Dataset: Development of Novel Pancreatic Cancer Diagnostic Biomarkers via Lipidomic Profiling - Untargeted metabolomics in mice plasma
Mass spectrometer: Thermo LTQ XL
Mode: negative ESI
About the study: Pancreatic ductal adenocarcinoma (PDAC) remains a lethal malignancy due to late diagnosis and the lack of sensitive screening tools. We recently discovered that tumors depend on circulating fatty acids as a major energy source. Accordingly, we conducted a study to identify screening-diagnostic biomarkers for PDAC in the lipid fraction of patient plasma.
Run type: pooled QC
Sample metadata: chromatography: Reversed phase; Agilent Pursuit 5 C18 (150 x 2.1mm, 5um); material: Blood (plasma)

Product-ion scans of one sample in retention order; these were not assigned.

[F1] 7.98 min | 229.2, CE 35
211.2;100.0
185.2;91.9
167.1;42.4
229.2;34.1
129.1;29.5
209.1;15.5
186.3;12.8
183.1;12.2
184.1;11.8
209.9;9.7
124.9;7.9
139.2;7.4
97.0;6.5
200.9;4.8
198.9;4.6
153.3;4.2
152.4;3.7
198.2;3.4

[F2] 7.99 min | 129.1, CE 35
86.0;100.0
84.9;87.9
129.1;80.9
110.9;66.8
100.8;46.3
82.8;37.8

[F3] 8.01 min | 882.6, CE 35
822.7;100.0
746.7;4.4
579.6;2.3
747.6;2.3

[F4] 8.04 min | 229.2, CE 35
183.1;100.0
167.2;69.7
184.9;52.3
211.2;49.4
186.4;15.8
184.2;15.3
212.2;12.4
197.0;10.5
154.3;7.9
210.2;7.8
161.0;7.3
168.3;7.2
201.1;7.0
215.0;7.0
173.0;6.8
156.9;6.5
132.9;6.2
153.2;5.3
198.0;4.7
145.1;4.1
101.9;3.6
140.0;3.5

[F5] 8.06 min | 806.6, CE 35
746.6;100.0
745.9;28.7
255.3;3.9
744.6;2.5

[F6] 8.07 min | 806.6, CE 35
746.7;100.0
745.9;22.3
745.0;3.9
255.4;2.4
283.3;2.1

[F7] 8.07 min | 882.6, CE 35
822.7;100.0
746.5;3.4
331.4;3.3
747.6;2.0

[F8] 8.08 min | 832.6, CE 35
772.7;100.0
771.9;44.7
771.0;5.1
781.9;3.5
281.3;2.5

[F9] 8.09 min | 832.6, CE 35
772.7;100.0
771.9;30.7
771.1;4.4
281.4;3.2

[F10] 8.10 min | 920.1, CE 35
859.0;100.0
857.0;56.1
873.8;54.9
851.8;51.1
784.2;42.1
753.0;37.6
784.9;36.2
783.4;36.0
465.8;35.3
869.8;27.9
835.8;25.2
860.8;23.9
903.1;23.4
540.5;21.1
507.7;20.9
889.1;20.6
901.8;17.7
798.9;17.5
868.7;16.8
859.9;16.2
771.8;14.1
724.8;13.9

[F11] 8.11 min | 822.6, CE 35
772.7;100.0
771.9;17.2
770.0;11.1
770.8;9.1
769.4;3.8
331.4;3.0
283.4;2.6

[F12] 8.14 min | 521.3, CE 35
477.6;100.0
476.6;58.0
403.4;29.0
459.5;27.5
501.3;24.8
449.5;20.6
421.5;20.5
503.6;20.1
441.2;19.7
203.0;19.5
281.6;18.2
393.5;18.0
309.5;15.1
487.7;14.1
492.0;13.8
450.1;13.3
504.5;12.8
402.3;10.7
436.7;9.9
295.2;9.8
474.6;9.3
478.7;8.5

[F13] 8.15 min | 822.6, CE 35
772.7;100.0
769.7;4.3
770.6;2.3

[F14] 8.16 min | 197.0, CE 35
153.1;100.0
167.1;45.4
179.0;34.4
127.0;26.2
169.2;20.3
154.0;19.7
155.2;18.5
125.1;16.9
95.0;16.7
180.1;16.3
110.1;13.8
140.8;11.9
197.2;11.9
97.0;10.8
137.2;9.9
165.4;9.2
152.0;7.1
178.2;6.5
106.8;4.9

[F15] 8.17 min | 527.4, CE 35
257.3;100.0
231.1;45.3
258.4;25.5
275.2;21.8
229.2;20.8
470.2;11.5
464.8;11.1
232.1;10.7
481.6;9.2
259.3;9.1
215.3;8.1
508.4;5.8
507.6;5.5
242.0;5.5
437.6;5.3
423.5;5.0
480.8;3.6
276.0;2.8
408.7;2.6
498.4;2.6

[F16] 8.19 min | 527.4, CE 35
257.2;100.0
231.2;66.7
275.2;23.7
232.1;21.0
187.1;16.1
229.0;12.1
258.2;8.1
276.3;7.4
483.5;6.6
242.3;6.1
457.9;5.6
325.6;4.6
506.4;2.6
412.3;2.2

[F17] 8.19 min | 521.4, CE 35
476.6;100.0
477.6;84.1
474.6;62.5
501.6;52.1
421.6;38.9
449.5;37.3
478.5;30.6
393.4;29.2
203.0;24.6
475.5;21.4
267.1;20.6
351.2;19.3
337.3;19.3
379.4;18.3
502.6;16.4
441.4;16.2
323.3;15.7
211.2;14.2
504.8;12.6
154.8;12.1
488.7;11.0
309.3;10.6

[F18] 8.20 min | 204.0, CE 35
187.0;100.0
161.0;90.0
160.1;51.7
188.3;45.7
155.9;44.6
186.0;27.7
137.8;27.2
183.0;24.5
85.8;24.5
140.9;24.5
96.9;20.0
204.0;19.5

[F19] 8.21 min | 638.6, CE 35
592.7;100.0

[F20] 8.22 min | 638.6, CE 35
592.7;100.0

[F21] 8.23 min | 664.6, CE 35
618.7;100.0
619.9;5.5
645.8;3.3
644.7;2.8
631.6;2.3

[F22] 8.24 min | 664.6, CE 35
618.7;100.0
620.0;6.3
636.5;2.5
645.7;2.4

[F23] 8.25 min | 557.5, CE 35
214.9;100.0
447.7;67.7
259.4;66.4
490.0;65.2
494.1;52.0
513.9;50.4
514.7;36.6
400.5;36.1
526.7;30.8
529.4;28.1
311.3;24.6
469.7;23.1
466.9;22.4
521.3;21.0
357.3;20.1
539.7;16.9
305.3;12.6

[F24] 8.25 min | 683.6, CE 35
636.8;100.0
662.7;69.4
637.8;53.3
663.8;48.8
665.0;24.3
549.9;20.8
403.5;14.6
280.4;11.7
553.2;10.9
559.4;9.1
666.4;9.1
401.4;7.3
405.3;6.7
357.6;6.3
615.6;6.1
536.3;5.1
267.4;4.9
504.5;4.9
611.8;4.2
362.6;4.1
529.9;3.8
511.5;3.3

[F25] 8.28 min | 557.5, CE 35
314.2;100.0
468.6;77.9
420.6;49.6
469.4;39.2
513.9;37.4
512.0;35.5
173.1;35.2
414.7;29.7
396.4;26.5
514.6;20.4
538.8;15.0
433.7;13.8
539.8;13.7
484.6;12.3

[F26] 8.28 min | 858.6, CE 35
797.1;100.0
797.9;91.4
798.9;58.4
796.3;20.1

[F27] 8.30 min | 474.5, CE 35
340.2;100.0
457.5;76.2
431.5;68.9
427.3;54.2
415.5;52.3
445.2;44.6
443.3;39.9
455.6;37.6
305.5;34.5
236.6;34.2
429.6;32.9
413.6;32.9
405.4;32.8
338.4;30.1
205.4;26.3
383.4;26.3
220.2;25.7
363.6;24.0
337.2;22.9
417.6;19.4
458.1;17.6
219.2;16.6

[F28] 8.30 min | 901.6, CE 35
795.8;100.0
766.8;51.2
840.5;44.5
796.8;36.8
832.4;25.3
765.8;25.0
841.5;17.5
798.4;10.7
767.6;9.8
772.8;9.4
829.1;9.1
833.7;9.0
881.9;8.7
859.0;8.2
573.7;7.8
857.9;7.5
856.4;6.7
403.4;5.6
848.6;5.4
780.7;4.9
531.2;4.4
311.5;4.3

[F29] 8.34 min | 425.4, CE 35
380.8;100.0
381.5;51.9
363.3;50.7
358.4;39.8
362.2;38.7
354.3;22.5
357.6;20.5
406.4;17.3
382.6;16.9
393.5;13.1
353.5;11.5
185.1;11.4
311.3;11.4
356.7;11.3
350.4;10.0
379.9;9.8
242.4;9.4
405.5;9.1
341.4;7.9
364.3;7.6
404.1;7.4
239.2;6.7

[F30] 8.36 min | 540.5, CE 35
494.9;100.0
521.5;51.6
497.0;35.0
523.7;26.7
465.3;19.8
226.8;18.8
352.7;18.6
450.1;15.7
410.7;15.3
492.4;14.3
478.8;12.7
339.6;11.9
469.4;11.7
187.2;10.9
510.5;10.7
471.5;9.8
478.1;9.4
497.6;9.3
365.0;9.2
475.6;9.1
495.8;8.9
482.5;8.1

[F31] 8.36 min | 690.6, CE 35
644.7;100.0
645.8;9.2
621.7;5.6

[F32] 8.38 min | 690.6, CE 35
644.7;100.0
645.7;4.7
621.7;2.9

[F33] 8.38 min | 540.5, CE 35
494.6;100.0
495.6;26.3
521.6;22.5
480.7;19.6
419.7;18.2
406.6;17.4
398.7;14.5
451.4;13.8
473.6;13.8
405.3;13.3
345.6;13.3
316.3;12.8
350.9;12.0
407.7;11.5
511.7;9.7
255.1;9.6
297.3;9.2
472.3;9.1
477.8;8.6
447.5;8.6
421.7;8.0
483.7;7.8

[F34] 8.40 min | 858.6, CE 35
797.8;100.0
798.8;92.6
796.8;88.4
796.1;13.2
553.5;2.2

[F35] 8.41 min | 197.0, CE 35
153.0;100.0
130.8;29.3
128.9;27.6
139.1;24.2
169.2;14.3
113.0;11.5
137.2;8.8
85.8;8.4
109.0;7.4
167.3;6.3
149.9;6.1
151.0;6.0

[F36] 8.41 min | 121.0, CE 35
92.8;100.0

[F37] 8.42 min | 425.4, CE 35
381.7;100.0
407.5;55.0
353.4;30.7
356.6;28.4
383.6;28.4
357.6;25.3
380.4;23.0
393.3;17.7
382.7;17.7
379.4;15.0
396.6;14.8
391.4;14.4
350.3;12.2
339.6;10.9
358.5;10.3
239.4;8.4
157.2;8.3
408.4;8.2
363.1;7.9
368.9;6.4
346.5;5.6
268.6;5.4

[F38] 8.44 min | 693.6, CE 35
646.6;100.0
647.7;17.1
645.2;3.4

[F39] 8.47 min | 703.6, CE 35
365.4;100.0
447.5;89.7
391.4;84.3
419.4;84.2
421.4;76.5
656.7;66.3
682.8;42.4
635.0;39.2
448.3;35.7
659.0;33.4
657.8;31.5
375.5;31.1
420.6;29.0
393.3;28.8
635.7;27.2
366.3;25.6
643.1;19.3
575.8;17.3
403.7;16.9
685.9;16.5
392.7;14.1
333.5;13.7

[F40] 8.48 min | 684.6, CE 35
638.8;100.0
403.5;7.4
637.6;5.8
405.4;5.5
639.7;4.8
404.5;2.9
664.0;2.6
617.8;2.1

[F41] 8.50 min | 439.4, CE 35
395.6;100.0
394.7;66.4
393.7;47.4
421.3;40.1
339.5;32.1
422.4;31.7
377.8;29.3
370.4;28.3
420.5;22.9
396.6;19.1
327.5;15.9
303.4;12.7
281.3;12.6
371.5;11.5
362.8;10.2
401.4;10.1
408.7;9.9
259.4;9.5
324.3;9.4
285.7;7.9
403.6;7.7
376.5;7.5

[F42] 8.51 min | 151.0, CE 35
107.2;100.0
106.2;44.5
121.9;33.8
124.2;17.5

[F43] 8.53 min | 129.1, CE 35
85.0;100.0
68.9;47.9
113.9;37.2
110.9;31.6
75.0;27.0
83.8;17.7

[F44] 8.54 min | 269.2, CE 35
226.2;100.0
209.3;66.0
227.0;64.4
253.2;63.8
225.1;34.9
199.3;33.8
213.1;22.3
211.2;17.0
228.0;16.4
195.3;16.0
210.4;15.8
173.0;15.0
184.9;14.0
239.0;12.3
237.1;11.1
202.9;9.0
201.2;8.8
229.2;8.6
155.0;7.8
125.0;6.5
98.9;6.3
243.3;5.4

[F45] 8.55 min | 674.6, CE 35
629.8;100.0
638.8;59.2
605.7;50.4
639.7;40.2
627.7;37.7
608.0;34.6
626.1;24.5
519.8;22.9
656.8;20.9
606.8;17.7
631.9;17.6
403.5;17.5
392.4;16.5
387.4;15.7
539.6;14.1
631.1;12.1
642.8;10.7
548.8;10.1
393.6;8.9
575.7;8.3
562.0;8.1
368.4;7.5

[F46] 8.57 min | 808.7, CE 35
646.7;100.0
647.8;11.2
747.8;10.9
365.5;7.6
598.7;5.7
673.8;4.8
757.8;4.3
746.8;2.8
364.6;2.5
599.9;2.5
748.8;2.4
616.9;2.3
758.9;2.2

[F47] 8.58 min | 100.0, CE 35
68.8;100.0

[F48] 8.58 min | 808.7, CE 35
646.7;100.0
647.8;13.2
747.8;7.6
365.5;5.7
598.8;4.4
673.8;3.7
616.9;3.0
757.6;2.1

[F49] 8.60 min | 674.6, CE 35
638.7;100.0
391.0;18.5
629.4;18.1
605.8;12.8
606.7;12.1
656.9;9.8
632.0;9.5
655.8;9.4
630.0;6.8
628.2;6.6
603.0;6.5
658.1;6.4
480.0;5.0
631.0;4.6
536.4;3.7
607.5;3.4
375.6;3.4
639.7;3.0
478.1;3.0
537.5;2.9
255.4;2.8
574.0;2.7

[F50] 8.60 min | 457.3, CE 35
205.2;100.0
437.8;5.2
375.5;3.5
321.3;3.5
441.3;3.4
413.1;3.0
390.2;2.6
411.5;2.3
152.8;2.3

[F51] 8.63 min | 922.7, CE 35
876.8;100.0
876.1;29.8
808.7;21.5
854.6;17.1
639.2;7.2
809.7;4.9
903.7;4.6
568.2;4.6
860.8;4.5
665.1;3.2
892.7;3.1
786.0;2.6
718.0;2.3
722.8;2.0

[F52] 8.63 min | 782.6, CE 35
620.7;100.0
572.8;11.3
621.8;7.0
339.6;5.3
380.4;3.2
591.1;2.3
602.8;2.3

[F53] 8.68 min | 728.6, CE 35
281.4;100.0
708.8;48.0
709.9;25.2
638.8;21.5
464.5;17.7
681.6;16.1
682.9;13.8
683.9;12.5
282.3;10.0
280.6;8.4
446.8;6.3
686.1;6.0
309.3;5.9
391.5;5.6
465.6;4.1
559.5;3.9
659.7;3.8
697.8;3.6
393.4;3.4
419.4;3.4
311.3;3.2
652.2;3.1

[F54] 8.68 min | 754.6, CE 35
664.8;100.0
664.2;29.2
277.2;27.2
665.7;20.2
711.5;17.2
305.3;14.5
685.6;14.4
281.2;13.7
476.6;13.3
278.7;11.6
279.5;11.2
564.9;10.7
494.9;9.4
405.7;8.4
445.4;8.2
495.7;8.1
721.8;7.9
490.7;7.5
718.3;7.3
603.4;6.6
643.8;5.8
687.8;5.4

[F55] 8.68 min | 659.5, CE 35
615.7;100.0
591.8;95.9
591.0;63.3
524.6;52.3
639.1;47.0
524.0;37.4
616.9;33.9
523.3;33.5
639.8;31.9
612.7;26.3
366.4;19.6
622.0;18.8
588.9;18.2
593.0;17.5
404.4;16.9
452.9;13.1
465.6;12.6
641.8;11.6
571.9;10.8
525.7;10.8
512.0;10.7
375.1;10.5

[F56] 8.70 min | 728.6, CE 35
281.2;100.0
464.5;33.6
708.9;31.2
682.8;20.1
282.3;19.1
638.8;18.1
709.9;12.9
683.9;10.9
309.3;9.1
681.6;7.3
446.6;6.2
279.3;5.5
660.9;5.5
708.1;5.0
447.5;4.6
310.5;4.5
255.4;3.0
590.6;3.0
686.1;2.7
659.9;2.6
391.5;2.1

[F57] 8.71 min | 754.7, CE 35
664.9;100.0
708.7;38.5
277.3;33.4
281.2;22.3
687.7;20.6
494.6;18.2
686.8;17.9
305.3;16.9
685.7;11.7
490.6;10.9
707.4;9.8
709.5;9.5
723.2;9.2
466.6;8.7
279.3;8.6
470.5;6.9
403.4;6.5
495.9;6.3
306.2;5.8
712.0;5.6
280.5;5.5
442.9;5.4

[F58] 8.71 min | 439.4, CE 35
395.4;100.0
394.2;66.4
371.0;60.0
421.6;54.8
303.3;47.6
367.4;46.5
309.6;29.5
377.6;28.4
396.6;26.7
392.4;22.7
406.4;22.3
221.2;21.5
418.4;18.8
304.4;16.9
422.7;14.1
419.4;12.5
397.6;12.3
378.5;10.4
411.6;10.0
375.4;9.8
151.2;9.2
141.1;7.2

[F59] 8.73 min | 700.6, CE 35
664.6;100.0
283.4;46.7
631.7;31.2
437.4;29.0
657.8;26.4
419.5;25.8
633.9;25.5
653.9;14.5
654.9;13.8
681.9;13.5
665.3;10.8
635.7;8.1
589.8;7.9
281.4;7.7
662.9;7.7
571.7;7.4
284.4;6.8
679.9;6.8
415.5;6.7
445.5;6.5
509.4;6.3
279.3;6.1

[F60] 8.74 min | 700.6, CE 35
283.4;100.0
664.9;72.2
653.9;53.1
419.4;51.3
657.8;36.2
631.9;35.1
634.0;33.2
656.1;32.1
279.5;29.2
599.7;27.3
437.6;26.1
681.9;25.8
664.3;22.6
415.6;20.2
281.5;16.0
613.9;12.8
627.6;11.6
559.8;11.2
645.8;9.6
545.9;7.7
353.4;7.4
446.4;6.9
